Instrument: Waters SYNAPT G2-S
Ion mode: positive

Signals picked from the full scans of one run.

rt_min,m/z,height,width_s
5.51,491.276,3.0e2,3
5.51,492.273,2.6e2,1
5.52,230.048,3.3e2,2
5.52,111.091,4.3e2,1
5.53,170.128,3.0e2,2
5.56,492.276,2.5e2,3
5.59,421.234,2.8e2,2
5.60,333.144,3.4e2,6
5.65,447.252,4.1e2,2
5.66,170.127,3.0e2,2
5.66,491.270,3.0e2,3
5.66,291.130,3.7e2,2
5.69,291.136,4.2e2,2
5.81,365.205,3.9e2,3
5.81,448.251,2.8e2,1
5.82,446.263,3.7e2,4
5.82,421.233,3.6e2,3
5.82,171.148,3.1e2,1
5.83,189.055,3.6e2,3
5.83,171.111,2.9e2,1
5.84,355.122,3.8e2,1
5.85,230.051,3.4e2,7
5.85,355.127,4.0e2,1
5.86,292.137,2.7e2,1
5.87,111.091,3.2e2,2
5.87,98.975,2.5e2,1
5.88,170.127,3.0e2,1
5.90,298.104,2.5e2,2
5.90,365.204,2.7e2,4
5.91,111.091,3.6e2,1
5.91,244.638,2.5e2,2
5.92,171.110,3.3e2,1
5.93,421.229,3.8e2,1
5.93,333.143,4.7e2,2
5.94,463.240,2.6e2,1
5.94,355.127,2.6e2,2
5.95,230.048,2.7e2,2
5.96,111.090,3.4e2,2
5.96,325.208,2.8e2,1
5.97,448.244,3.7e2,5
